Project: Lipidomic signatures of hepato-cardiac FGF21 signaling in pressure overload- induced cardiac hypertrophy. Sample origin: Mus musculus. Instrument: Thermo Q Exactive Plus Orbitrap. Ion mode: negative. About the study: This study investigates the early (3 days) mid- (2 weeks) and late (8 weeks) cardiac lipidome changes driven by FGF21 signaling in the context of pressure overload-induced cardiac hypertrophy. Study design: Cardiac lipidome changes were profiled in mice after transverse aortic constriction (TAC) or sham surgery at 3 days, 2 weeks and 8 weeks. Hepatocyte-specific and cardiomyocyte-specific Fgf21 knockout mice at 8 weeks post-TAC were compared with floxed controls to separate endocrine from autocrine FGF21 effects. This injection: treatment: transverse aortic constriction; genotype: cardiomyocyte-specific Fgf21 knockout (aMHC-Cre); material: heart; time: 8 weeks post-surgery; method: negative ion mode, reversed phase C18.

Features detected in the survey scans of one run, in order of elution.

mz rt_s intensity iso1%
315.0276 298 6.5e4 -
397.0311 299 8.7e4 -
204.9885 299 8.5e4 -
467.0337 299 7.3e4 -
335.0140 299 6.6e4 -
196.8780 299 6.2e4 -
541.0308 299 6.1e4 -
909.4217 299 1.0e5 -
245.0040 299 8.1e4 -
209.0035 299 7.1e4 -
271.0010 299 7.0e4 -
549.0375 299 6.1e4 -
367.0037 299 6.0e4 -
746.6149 300 1.8e5 -
892.5547 300 1.5e5 -
415.0214 300 8.4e4 -
447.0276 300 7.8e4 -
343.0029 300 7.1e4 -
742.6326 300 6.9e4 -
860.4186 300 6.7e4 -
301.0116 300 6.6e4 -
515.0515 300 6.4e4 -
176.9970 300 6.3e4 -
525.0186 300 6.3e4 -
693.0375 300 6.2e4 -
399.0268 300 6.0e4 -
573.0565 300 6.0e4 -
313.2387 300 5.9e4 -
355.0201 301 1.2e5 -
186.9978 301 1.2e5 -
337.0297 301 9.6e4 -
543.0465 301 8.9e4 -
603.0475 301 7.6e4 -
826.5518 301 1.3e5 -
219.1132 301 1.2e5 -
300.9918 301 8.5e4 -
821.5348 301 7.7e4 68
451.0391 301 6.6e4 -
257.0049 301 6.1e4 -
373.0108 302 9.0e4 -
230.9880 302 8.7e4 -
469.0295 302 8.5e4 -
545.0255 302 8.4e4 -
501.0365 302 7.3e4 -
807.5387 302 7.1e4 -
463.0224 302 7.0e4 -
303.0073 302 6.9e4 -
399.0100 302 6.6e4 -
341.8577 302 6.6e4 -
565.0121 302 6.6e4 -
231.0046 302 6.5e4 -
235.9305 302 6.0e4 -
342.8555 303 1.1e5 -
909.5508 303 9.0e4 91
537.0179 303 6.0e4 -
226.9086 304 8.7e4 -
264.9907 304 7.5e4 -
369.0361 304 6.4e4 -
797.5348 304 6.4e4 -
207.0042 304 6.1e4 -
719.4876 305 1.5e5 33
183.9161 305 1.2e5 -
806.5350 305 1.1e5 -
227.9065 305 9.6e4 -
359.8460 305 8.0e4 -
358.8484 305 7.2e4 -
197.0022 305 7.0e4 -
182.9183 305 6.5e4 -
219.0044 305 6.5e4 -
307.0021 305 5.9e4 -
245.8946 306 3.7e5 -
244.8970 307 3.2e5 -
198.9034 307 1.8e5 -
304.8661 307 9.3e4 -
198.8635 307 1.7e5 -
240.9111 307 7.6e4 -
243.8240 308 3.9e5 -
258.9008 308 1.8e5 -
217.8776 308 9.7e4 -
178.8575 308 9.4e4 -
818.5140 308 8.9e4 80
789.5281 308 7.9e4 -
184.8629 308 6.5e4 -
245.8242 309 2.3e5 -
334.8555 309 2.0e5 -
332.8559 309 1.1e5 -
216.8531 310 1.4e5 -
335.8566 310 1.3e5 -
765.5770 310 1.2e5 66
878.5927 310 1.1e5 58
808.5148 310 1.1e5 -
985.4757 310 9.3e4 -
710.4777 310 6.4e4 -
401.0423 310 6.1e4 -
243.9057 310 1.6e5 -
853.5358 310 6.0e4 -
240.8249 311 3.9e5 -
330.8575 311 1.6e5 -
1271.7487 311 1.3e5 57
338.8580 311 1.3e5 -
895.5352 311 9.9e4 68
924.5772 311 7.9e4 -
289.0116 311 7.8e4 -
259.9009 311 6.0e4 -
244.8228 312 3.9e5 -
201.8581 312 3.5e5 -
336.8562 312 3.1e5 -
242.8232 312 2.5e5 -
248.8256 312 2.3e5 -
832.5507 312 1.6e5 45
777.4720 312 1.2e5 53
243.9528 312 1.0e5 -
161.9124 312 9.0e4 -
202.8563 312 8.1e4 -
150.8882 312 7.1e4 -
369.0360 312 6.5e4 -
517.0309 312 6.3e4 -
333.8566 313 1.9e5 -
204.8781 313 7.9e4 -
247.8238 313 7.3e4 -
230.9876 313 6.2e4 -
210.8477 313 9.4e4 -
371.0151 313 7.4e4 -
790.5029 314 1.5e5 48
207.8777 314 1.2e5 -
211.8492 314 9.4e4 -
205.8770 314 8.4e4 -
823.5235 314 6.3e4 -
925.4083 314 6.1e4 -
963.3905 315 3.4e5 -
178.8577 315 2.6e5 -
174.8598 315 2.5e5 -
746.6137 315 2.5e5 30
212.8486 315 2.5e5 -
934.4400 315 2.2e5 -
179.8590 315 2.0e5 -
206.8499 315 1.6e5 -
209.8490 315 1.5e5 -
854.4957 315 1.4e5 48
764.5246 315 1.4e5 37
808.5508 315 1.3e5 79
176.8582 315 1.2e5 -
182.8555 315 1.2e5 -
214.8507 315 1.1e5 -
920.4399 315 9.8e4 64
180.8547 315 9.0e4 -
349.0132 315 8.7e4 -
179.8559 315 8.5e4 -
194.9877 315 7.7e4 -
208.8482 315 7.3e4 -
756.4975 315 6.5e4 -
293.1796 315 6.1e4 -
964.3892 316 3.7e5 57
180.8584 316 3.7e5 -
962.3899 316 3.4e5 -
961.3893 316 2.9e5 -
177.8588 316 2.4e5 -
958.3902 316 2.1e5 62
182.8605 316 1.5e5 -
505.0117 316 8.6e4 -
489.0382 316 6.7e4 -
641.0444 316 6.7e4 -
268.9856 316 6.3e4 -
353.0047 316 6.2e4 -
795.5186 317 1.6e5 -
902.4285 317 1.5e5 -
999.4909 317 1.1e5 78
965.5413 317 7.6e4 -
515.0149 317 7.5e4 -
230.9880 317 7.4e4 -
267.0062 317 7.2e4 -
297.0167 317 7.2e4 -
533.0424 317 6.9e4 -
474.2862 317 6.7e4 -
693.0379 317 6.5e4 -
279.0062 317 6.4e4 -
840.5324 317 6.4e4 -
591.0474 317 6.1e4 -
156.0653 318 8.1e4 -
251.1400 318 6.5e4 -
403.0215 318 6.1e4 -
744.4979 320 1.7e5 -
867.5511 320 1.1e5 50
902.5828 320 8.4e4 -
274.9957 320 7.4e4 -
796.5218 320 6.7e4 -
212.9970 320 6.4e4 -
964.5384 321 1.1e5 -
437.0233 321 8.7e4 -
159.0551 321 7.1e4 -
998.4917 321 6.7e4 -
389.0055 321 6.2e4 -
308.9980 321 6.2e4 -
161.8928 322 3.5e5 -
759.5663 322 7.1e4 -
686.4771 322 1.4e5 52
423.0078 322 5.9e4 -
859.5352 323 2.6e5 46
279.1715 323 1.1e5 -
359.8460 323 7.1e4 -
